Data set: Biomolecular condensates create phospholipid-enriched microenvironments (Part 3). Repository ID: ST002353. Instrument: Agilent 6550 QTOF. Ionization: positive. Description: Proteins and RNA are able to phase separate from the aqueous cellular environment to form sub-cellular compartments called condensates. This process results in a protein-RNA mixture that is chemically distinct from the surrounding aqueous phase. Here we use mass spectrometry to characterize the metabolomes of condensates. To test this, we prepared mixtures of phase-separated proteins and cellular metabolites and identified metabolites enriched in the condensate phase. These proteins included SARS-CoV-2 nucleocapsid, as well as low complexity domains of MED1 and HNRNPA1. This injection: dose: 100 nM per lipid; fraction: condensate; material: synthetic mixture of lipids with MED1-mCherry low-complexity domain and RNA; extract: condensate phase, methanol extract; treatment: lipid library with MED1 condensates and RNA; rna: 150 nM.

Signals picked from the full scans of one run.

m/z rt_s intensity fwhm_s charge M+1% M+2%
209.185 1578 1.3e5 27 1 18 -
222.116 1578 1.2e5 27 - - -
209.112 1578 1.1e5 27 - - -
292.109 1578 6.7e4 26 - - -
161.097 1579 2.6e5 151 - - -
310.204 1579 2.6e5 151 - - -
343.112 1579 1.5e5 151 - - -
330.100 1579 1.2e5 151 1 21 -
291.197 1579 6.3e4 151 - - -
307.110 1580 7.2e6 26 1 11 -
325.197 1580 9.6e5 26 - - -
311.182 1580 8.8e5 29 1 20 -
219.133 1580 1.5e5 27 - - -
251.238 1582 3.8e5 151 - - -
329.097 1583 1.0e6 151 - - -
219.139 1583 1.5e5 151 1 18 -
221.119 1584 8.3e5 151 1 15 -
294.208 1584 6.1e5 151 - - -
223.207 1584 3.9e5 151 - - -
237.223 1584 2.6e5 151 - - -
325.203 1585 1.0e6 151 - - -
277.182 1585 5.8e5 151 1 19 -
235.171 1585 4.3e5 151 1 17 -
249.109 1585 8.7e4 151 - - -
257.176 1585 6.3e4 151 - - -
326.205 1597 2.2e5 151 1 17 -
269.140 1597 5.4e4 151 1 20 -
293.177 1598 1.4e6 151 - - -
311.188 1598 9.6e5 151 - - -
309.207 1598 2.1e5 151 - - -
226.153 1598 2.0e5 151 - - -
209.191 1598 1.4e5 151 - - -
302.198 1598 1.1e5 151 - - -
279.161 1598 8.0e4 151 - - -
252.242 1598 7.3e4 151 1 15 -
265.181 1598 6.4e4 151 - - -
237.114 1599 5.0e5 151 - - -
149.024 1602 8.9e4 151 - - -
255.124 1604 5.3e4 151 - - -
225.150 1613 1.4e6 151 - - -
294.180 1613 2.8e5 151 - - -
312.191 1613 1.8e5 151 - - -
239.164 1613 7.5e4 151 - - -
224.210 1613 7.2e4 151 - - -
310.237 1614 1.2e5 151 - - -
169.087 1615 8.1e4 151 - - -
235.164 1617 4.0e5 34 - - -
326.199 1617 2.2e5 34 - - -
309.201 1617 2.0e5 34 - - -
310.230 1617 1.2e5 34 - - -
302.191 1617 1.1e5 34 - - -
249.103 1617 7.5e4 34 - - -
224.203 1617 6.8e4 34 - - -
252.235 1617 6.8e4 34 - - -
257.170 1617 6.2e4 34 - - -
209.147 1617 5.1e4 34 - - -
209.112 1620 1.1e5 34 - - -
118.081 1620 6.3e4 34 - - -
279.154 1626 7.5e4 34 - - -
237.107 1628 5.0e5 34 1 15 -
315.075 1628 2.5e5 34 - - -
161.091 1628 2.4e5 34 - - -
219.132 1628 1.5e5 34 1 17 -
169.080 1628 7.8e4 34 - - -
253.138 1628 7.0e4 34 1 18 -
294.173 1629 2.6e5 34 - - -
269.133 1629 5.5e4 34 - - -
292.109 1634 6.7e4 34 - - -
255.118 1635 4.9e4 34 - - -
209.154 1639 5.3e4 151 - - -
115.040 1639 5.3e4 151 - - -
209.118 1643 1.1e5 151 - - -
307.109 1644 8.3e6 34 1 11 -
293.093 1646 2.3e6 34 - - -
321.125 1646 1.3e6 34 - - -
235.088 1646 1.6e5 34 - - -
197.148 1646 8.8e4 34 1 15 -
307.110 1662 8.3e6 11 - - -
293.170 1662 1.3e6 11 - - -
321.125 1662 1.3e6 11 - - -
325.197 1662 9.3e5 11 1 22 3
329.091 1662 7.9e5 11 - - -
221.113 1662 7.5e5 11 - - -
294.201 1662 5.5e5 11 - - -
277.175 1662 5.2e5 11 - - -
237.108 1662 4.8e5 11 - - -
235.164 1662 3.9e5 11 - - -
223.201 1662 3.7e5 11 - - -
251.232 1662 3.5e5 11 1 19 -
310.198 1662 2.2e5 11 - - -
309.201 1662 1.9e5 11 - - -
309.114 1662 1.7e5 11 - - -
209.185 1662 1.3e5 11 - - -
295.197 1662 1.2e5 11 - - -
310.230 1662 1.1e5 11 - - -
302.191 1662 1.0e5 11 - - -
169.081 1662 7.2e4 11 - - -
239.158 1662 6.9e4 11 - - -
238.138 1662 5.4e4 11 - - -
225.144 1665 1.3e6 11 1 14 2
311.182 1665 8.8e5 11 1 19 -
294.174 1665 2.6e5 11 - - -
149.018 1665 8.1e4 11 - - -
249.103 1665 7.5e4 11 - - -
238.111 1665 7.4e4 11 - - -
118.081 1665 6.2e4 11 - - -
257.170 1665 5.9e4 11 - - -
265.175 1665 5.5e4 11 - - -
209.148 1665 5.0e4 11 - - -
294.097 1666 2.7e5 11 - - -
237.216 1666 2.3e5 11 - - -
343.106 1666 1.2e5 11 - - -
209.112 1666 1.1e5 11 - - -
278.178 1666 9.9e4 11 - - -
292.109 1666 6.5e4 11 - - -
253.138 1666 6.5e4 11 1 17 -
308.113 1669 9.5e5 11 - - -
322.128 1669 1.7e5 11 - - -
269.134 1669 5.3e4 11 - - -
291.190 1669 5.2e4 11 1 25 -
295.203 1680 1.3e5 64 - - -
238.117 1688 8.1e4 151 - - -
325.196 1693 9.1e5 10 - - -
277.175 1693 5.1e5 10 - - -
343.106 1693 1.2e5 10 - - -
330.093 1693 9.2e4 10 - - -
295.196 1696 1.2e5 10 - - -
292.108 1696 6.7e4 10 - - -
118.081 1696 5.9e4 10 - - -
160.055 1696 5.0e4 10 - - -
251.231 1697 3.4e5 10 - - -
161.090 1697 2.3e5 10 1 12 -
203.101 1697 2.0e5 10 - - -
219.132 1697 1.4e5 10 1 17 -
149.018 1697 8.3e4 10 - - -
249.102 1697 7.3e4 10 - - -
59.055 1697 7.0e4 10 - - -
209.147 1697 5.7e4 10 - - -
295.097 1697 5.4e4 10 - - -
309.113 1699 1.8e5 10 1 10 -
257.170 1699 5.8e4 10 - - -
291.190 1699 5.1e4 10 1 24 -
160.061 1705 5.2e4 151 - - -
307.116 1707 8.6e6 151 - - -
321.131 1707 1.4e6 151 1 13 -
309.120 1707 1.8e5 151 - - -
315.081 1716 2.6e5 151 - - -
308.119 1718 1.0e6 151 - - -
294.103 1718 3.1e5 151 - - -
197.155 1718 9.4e4 151 - - -
292.115 1718 6.9e4 151 - - -
253.138 1720 6.3e4 7 - - -
307.109 1722 8.6e6 7 1 12 2
293.093 1722 2.8e6 7 1 12 -
321.124 1722 1.3e6 7 1 13 3
293.170 1722 1.3e6 7 1 19 -
225.143 1722 1.3e6 7 1 14 -
311.181 1722 8.5e5 7 1 19 -
329.091 1722 7.3e5 7 - - -
277.174 1722 5.0e5 7 - - -
237.107 1722 4.8e5 7 - - -
223.200 1722 3.5e5 7 - - -
251.231 1722 3.3e5 7 1 18 -
161.090 1722 2.2e5 7 1 13 -
203.101 1722 2.0e5 7 - - -
219.132 1722 1.3e5 7 1 17 -
343.105 1722 1.1e5 7 - - -
197.148 1722 9.0e4 7 1 16 -
279.154 1722 7.4e4 7 1 19 -
169.080 1722 7.1e4 7 - - -
292.108 1722 7.1e4 7 - - -
239.157 1722 6.8e4 7 - - -
325.196 1723 9.0e5 7 - - -
235.164 1723 3.8e5 7 1 16 -
310.197 1723 2.2e5 7 - - -
209.184 1723 1.2e5 7 - - -
222.115 1723 1.1e5 7 - - -
209.111 1723 1.1e5 7 - - -
302.191 1723 1.0e5 7 - - -
310.230 1723 1.0e5 7 - - -
257.169 1723 5.9e4 7 1 25 -
59.055 1723 5.7e4 7 - - -
209.147 1723 5.4e4 7 - - -
269.133 1723 5.2e4 7 - - -
238.137 1723 5.1e4 7 - - -
307.109 1730 8.8e6 5 - - -
321.125 1730 1.4e6 5 1 13 3
293.170 1730 1.4e6 5 1 19 -
225.144 1730 1.3e6 5 1 14 -
325.197 1730 9.1e5 5 1 22 4
311.181 1730 8.7e5 5 1 19 3
221.112 1730 7.6e5 5 1 15 2
329.091 1730 7.3e5 5 1 14 -
294.201 1730 5.6e5 5 - - -
277.175 1730 5.0e5 5 1 20 -
237.107 1730 4.8e5 5 - - -
235.164 1730 3.9e5 5 - - -
223.200 1730 3.7e5 5 1 18 -
251.232 1730 3.6e5 5 1 17 -
294.096 1730 3.1e5 5 1 20 -
237.216 1730 2.3e5 5 1 17 -
161.091 1730 2.2e5 5 1 14 -
310.198 1730 2.2e5 5 - - -
203.101 1730 2.0e5 5 - - -
235.087 1730 1.7e5 5 - - -
219.132 1730 1.4e5 5 - - -
343.106 1730 1.1e5 5 - - -
310.230 1730 1.1e5 5 - - -
239.157 1730 6.9e4 5 - - -
59.055 1730 6.7e4 5 - - -
257.170 1730 6.0e4 5 1 27 -
269.133 1730 5.1e4 5 - - -
291.190 1730 5.1e4 5 1 24 -
160.055 1730 5.0e4 5 - - -
209.184 1731 1.2e5 5 1 19 -
295.197 1731 1.2e5 5 - - -
209.112 1731 1.1e5 5 1 14 -
197.148 1731 9.4e4 5 - - -
279.154 1731 7.1e4 5 1 19 -
118.081 1731 6.1e4 5 - - -
